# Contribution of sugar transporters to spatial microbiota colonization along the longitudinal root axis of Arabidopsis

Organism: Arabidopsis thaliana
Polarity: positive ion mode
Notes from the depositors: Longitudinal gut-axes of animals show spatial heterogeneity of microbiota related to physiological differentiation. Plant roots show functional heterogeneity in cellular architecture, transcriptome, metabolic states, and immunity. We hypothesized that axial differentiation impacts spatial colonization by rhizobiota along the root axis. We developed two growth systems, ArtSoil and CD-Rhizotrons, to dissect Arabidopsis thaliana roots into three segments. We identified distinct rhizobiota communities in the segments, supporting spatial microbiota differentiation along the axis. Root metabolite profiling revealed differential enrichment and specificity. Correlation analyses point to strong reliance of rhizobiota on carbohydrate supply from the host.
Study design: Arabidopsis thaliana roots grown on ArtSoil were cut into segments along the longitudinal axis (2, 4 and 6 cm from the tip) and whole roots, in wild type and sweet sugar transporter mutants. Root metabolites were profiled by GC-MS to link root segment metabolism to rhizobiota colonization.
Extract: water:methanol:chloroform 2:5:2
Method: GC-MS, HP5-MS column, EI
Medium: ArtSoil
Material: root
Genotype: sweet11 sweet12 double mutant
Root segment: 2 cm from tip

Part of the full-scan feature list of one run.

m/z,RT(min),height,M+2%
169.9,5.10,2.0e3,-
227.0,5.10,1.8e3,-
157.0,5.16,4.6e3,-
99.1,5.16,7.1e3,-
141.0,5.16,4.6e3,-
111.0,5.16,3.9e3,-
64.9,5.16,2.0e3,-
158.0,5.16,1.2e3,-
115.0,5.17,4.4e3,-
102.0,5.17,3.2e3,-
137.0,5.17,9.7e3,-
208.0,5.17,7.9e3,15
81.0,5.17,7.1e3,-
121.0,5.17,4.0e3,-
139.0,5.17,2.5e3,-
68.0,5.17,1.5e3,-
122.9,5.17,1.4e3,-
158.9,5.17,1.2e3,-
150.1,5.17,3.7e3,-
98.1,5.17,7.2e3,-
129.0,5.20,2.4e3,-
160.0,5.21,1.2e3,-
221.0,5.22,2.2e3,-
235.0,5.22,1.1e3,-
142.1,5.23,1.9e3,-
129.0,5.27,1.7e3,-
173.1,5.27,3.4e3,-
178.0,5.28,2.6e3,-
113.1,5.29,4.9e3,-
204.1,5.33,6.9e3,13
189.0,5.33,3.4e3,-
159.1,5.34,8.5e3,-
129.0,5.34,1.9e3,-
220.0,5.34,2.0e3,-
96.9,5.35,3.6e3,-
112.0,5.35,3.4e3,-
116.0,5.35,3.0e3,-
198.0,5.35,2.3e3,-
228.1,5.35,1.6e3,-
122.0,5.36,1.2e3,-
83.0,5.38,2.5e3,-
122.0,5.38,1.3e3,-
137.0,5.38,9.4e3,5
96.0,5.38,7.2e3,-
105.0,5.38,7.1e3,-
61.0,5.38,7.1e3,-
117.0,5.38,7.0e3,-
87.0,5.38,6.7e3,-
231.0,5.38,6.0e3,5
124.0,5.38,4.8e3,-
181.0,5.38,3.7e3,-
102.0,5.38,3.4e3,-
92.0,5.38,2.8e3,-
111.0,5.38,2.8e3,-
121.0,5.38,2.1e3,-
170.0,5.38,1.5e3,-
62.0,5.38,2.3e3,-
94.0,5.38,1.3e3,-
211.0,5.38,1.3e3,-
213.0,5.38,1.1e3,-
114.0,5.39,1.9e3,-
68.0,5.40,1.1e3,-
115.0,5.40,3.4e3,-
228.0,5.40,2.0e3,-
101.0,5.40,3.8e3,-
251.0,5.41,3.2e3,14
248.9,5.41,5.0e3,-
205.0,5.41,8.9e3,-
265.1,5.41,8.4e3,22
175.0,5.41,6.3e3,-
189.0,5.41,4.6e3,-
206.0,5.41,2.4e3,-
174.0,5.41,1.9e3,-
176.0,5.41,1.5e3,-
159.1,5.42,5.2e3,-
262.1,5.42,5.1e3,-
129.0,5.43,1.8e3,-
140.0,5.43,3.6e3,-
160.0,5.43,6.6e3,-
93.0,5.47,6.7e3,-
61.0,5.47,5.3e3,-
198.0,5.47,1.9e3,-
99.1,5.52,9.5e3,-
98.1,5.52,7.5e3,-
112.1,5.52,3.5e3,-
121.0,5.52,1.9e3,-
155.0,5.53,6.8e3,-
81.0,5.53,6.2e3,-
235.0,5.53,3.0e3,14
129.0,5.53,1.6e3,-
170.0,5.54,1.6e3,-
156.0,5.54,1.5e3,-
161.0,5.55,1.2e3,-
120.0,5.56,1.6e3,-
89.0,5.56,7.1e3,-
190.0,5.56,1.2e3,-
67.9,5.57,1.2e3,-
208.9,5.58,1.4e3,-
208.0,5.59,2.1e3,-
223.0,5.59,1.4e3,-
